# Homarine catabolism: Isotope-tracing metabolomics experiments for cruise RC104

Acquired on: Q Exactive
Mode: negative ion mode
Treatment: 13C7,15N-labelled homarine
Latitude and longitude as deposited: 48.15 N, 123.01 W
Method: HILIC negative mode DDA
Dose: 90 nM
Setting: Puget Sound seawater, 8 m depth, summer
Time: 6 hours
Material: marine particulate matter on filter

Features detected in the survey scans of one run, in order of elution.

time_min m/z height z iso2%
3.58 61.0255 2.8e4 - -
3.58 212.1225 2.7e4 - -
3.58 146.0964 2.6e4 - -
3.58 236.1243 1.8e4 - -
3.58 95.9844 1.6e4 - -
3.58 101.0343 1.5e4 - -
3.60 80.9638 6.5e4 - -
3.60 211.7861 2.3e4 - -
3.60 212.2359 2.1e4 - -
3.60 61.0267 2.0e4 - -
3.60 61.0029 2.0e4 - -
3.60 61.0091 1.9e4 - -
3.60 212.0319 1.7e4 - -
3.60 119.0602 1.6e4 - -
3.60 157.0067 1.6e4 - -
3.60 123.6740 1.3e4 - -
3.60 123.6517 1.3e4 - -
3.62 145.0508 1.0e5 - -
3.62 136.0504 8.5e4 - -
3.62 61.0361 6.7e4 - -
3.62 212.1309 6.1e4 - -
3.62 131.0351 5.9e4 - -
3.62 171.0667 5.0e4 - -
3.62 157.0510 4.7e4 - -
3.62 144.0556 3.3e4 - -
3.62 162.0662 2.9e4 - -
3.62 165.0771 2.8e4 - -
3.62 212.0250 2.5e4 - -
3.62 189.0763 2.5e4 - -
3.62 164.0818 2.1e4 - -
3.62 74.0234 1.9e4 - -
3.62 135.0664 1.8e4 - -
3.62 116.0242 1.5e4 - -
3.62 107.0367 1.3e4 - -
3.64 141.0002 1.0e5 - -
3.64 211.2786 7.7e4 - -
3.64 212.8742 7.6e4 - -
3.64 83.0125 1.9e4 - -
3.66 168.9984 6.3e4 - -
3.66 153.0182 3.1e4 - -
3.66 216.0883 1.7e4 - -
3.66 87.0187 1.3e4 - -
3.68 147.0665 3.8e4 - -
3.68 292.1915 2.9e4 - -
3.70 143.0338 3.1e4 - -
3.70 150.9877 2.7e4 - -
3.73 166.9564 4.4e4 - -
3.73 182.9304 1.6e4 - -
3.75 212.1327 4.0e4 - -
3.75 272.0183 1.8e4 - -
3.75 109.0282 1.6e4 - -
3.77 66.0085 2.2e4 - -
3.77 112.9843 1.8e4 - -
3.77 198.0779 1.7e4 - -
3.79 127.8961 1.3e4 - -
3.79 289.0927 1.3e4 - -
3.81 136.9902 1.1e5 - -
3.81 212.3622 1.4e4 - -
3.84 133.0508 5.8e4 - -
3.85 145.0509 8.0e4 - -
3.85 123.0187 2.0e4 - -
3.85 246.9293 1.6e4 - -
3.85 227.1033 1.5e4 - -
3.87 68.0128 5.0e4 - -
3.87 311.1684 3.2e4 - -
3.87 76.9867 2.3e4 - -
3.87 243.0176 1.3e4 - -
3.90 61.0166 4.9e4 - -
3.90 173.0447 2.7e4 - -
3.90 113.0344 1.8e4 - -
3.90 212.2364 1.5e4 - -
3.90 294.1789 1.4e4 - -
3.92 215.0552 4.7e4 - -
3.92 65.9972 4.0e4 - -
3.92 127.0501 1.8e4 - -
3.92 212.0384 1.6e4 - -
3.92 154.9463 1.6e4 - -
3.94 186.1127 4.2e4 - -
3.94 203.0554 1.5e4 - -
3.94 156.9421 1.3e4 - -
3.97 145.0131 2.0e4 - -
3.97 146.0348 1.3e4 - -
3.99 212.1231 2.0e4 - -
3.99 281.2482 1.9e4 - -
3.99 132.0191 1.2e4 - -
4.03 73.0282 3.2e4 - -
4.03 84.0441 1.7e4 - -
4.03 297.1526 1.2e4 - -
4.05 111.0187 3.6e4 - -
4.05 238.1274 2.4e4 - -
4.07 61.1149 9.7e4 - -
4.07 211.2792 6.1e4 - -
4.07 116.0241 2.3e4 - -
4.07 84.0271 1.8e4 - -
4.09 147.0665 3.4e4 - -
4.09 135.0664 1.6e4 - -
4.09 90.0084 1.3e4 - -
4.09 212.3615 1.3e4 - -
4.12 212.1328 2.1e4 - -
4.12 134.8637 2.0e4 - -
4.14 131.0351 4.8e4 - -
4.14 159.0666 3.6e4 - -
4.14 115.0388 2.8e4 - -
4.14 125.8991 2.5e4 - -
4.14 133.0395 1.9e4 - -
4.14 114.9004 1.8e4 - -
4.14 119.0238 1.5e4 - -
4.14 198.9537 1.2e4 - -
4.16 145.0509 1.0e5 - -
4.16 157.0510 3.3e4 - -
4.16 161.0822 2.6e4 - -
4.16 177.0772 1.9e4 - -
4.16 160.9715 1.9e4 - -
4.16 164.0343 1.8e4 - -
4.16 160.9533 1.6e4 - -
4.21 236.1243 1.8e4 - -
4.23 73.0282 3.8e4 - -
4.23 112.9703 1.5e4 - -
4.23 128.0341 1.4e4 - -
4.23 157.0107 1.2e4 - -
4.27 61.0167 4.6e4 - -
4.27 211.0664 1.5e4 - -
4.29 130.0399 5.6e4 - -
4.29 66.0084 2.7e4 - -
4.31 133.9435 1.3e4 - -
4.34 200.0016 2.9e4 - -
4.34 121.0282 2.0e4 - -
4.34 97.0282 1.9e4 - -
4.36 198.0778 1.7e4 - -
4.36 95.9843 1.5e4 - -
4.36 119.0238 1.3e4 - -
4.38 145.0508 1.0e5 - -
4.38 120.0554 9.1e4 - -
4.38 61.1148 7.2e4 - -
4.38 107.0431 7.2e4 - -
4.38 148.0505 5.7e4 - -
4.38 131.0350 5.3e4 - -
4.38 122.0347 4.6e4 - -
4.38 211.2784 4.3e4 - -
4.38 162.0662 3.7e4 - -
4.38 108.0554 3.7e4 - -
4.38 143.0702 2.5e4 - -
4.38 162.0774 1.9e4 - -
4.38 138.0297 1.9e4 - -
4.38 146.0348 1.7e4 - -
4.38 98.0346 1.6e4 - -
4.38 152.0454 1.4e4 - -
4.38 310.8772 1.4e4 - -
4.38 95.0601 1.4e4 - -
4.41 212.0164 3.4e4 - -
4.43 141.0002 7.1e4 - -
4.43 159.0288 2.7e4 - -
4.43 61.9980 2.6e4 - -
4.43 211.9117 1.9e4 - -
4.43 165.0771 1.8e4 - -
4.43 105.9881 1.7e4 - -
4.45 61.0169 4.1e4 - -
4.45 235.9531 1.6e4 - -
4.45 61.0137 1.6e4 - -
4.45 61.0204 1.4e4 - -
4.47 61.0005 1.1e5 - -
4.47 212.2361 1.5e4 - -
4.49 132.8666 3.4e4 - -
4.49 61.0167 2.9e4 - -
4.49 118.9407 1.6e4 - -
4.51 61.1150 8.7e4 - -
4.51 155.0009 6.8e4 - -
4.51 103.0387 2.4e4 - -
4.53 96.9761 7.9e4 - -
4.53 167.9307 5.1e4 - -
4.53 213.0112 2.4e4 - -
4.56 169.9278 2.7e4 - -
4.56 185.0117 2.4e4 - -
4.56 187.1079 1.5e4 - -
4.58 78.9655 1.4e4 - -
4.60 207.0882 3.7e4 - -
4.63 121.0282 1.9e4 - -
4.63 198.9536 1.5e4 - -
4.63 212.2360 1.3e4 - -
4.65 92.0241 9.6e4 - -
4.65 121.0507 6.3e4 - -
4.65 118.0398 6.2e4 - -
4.65 131.0350 5.9e4 - -
4.65 157.0509 5.6e4 - -
4.65 130.0398 5.3e4 - -
4.65 171.0666 5.2e4 - -
4.65 139.0058 5.1e4 - -
4.65 163.0615 5.0e4 - -
4.65 159.0666 4.0e4 - -
4.65 146.0712 3.4e4 - -
4.65 108.0554 3.3e4 - -
4.65 61.0165 3.3e4 - -
4.65 144.0556 2.9e4 - -
4.65 173.0824 2.8e4 - -
4.65 90.0084 2.3e4 - -
4.65 149.0458 2.0e4 - -
4.65 84.0271 1.9e4 - -
4.65 156.0556 1.8e4 - -
4.65 119.0602 1.6e4 - -
4.65 173.0454 1.6e4 - -
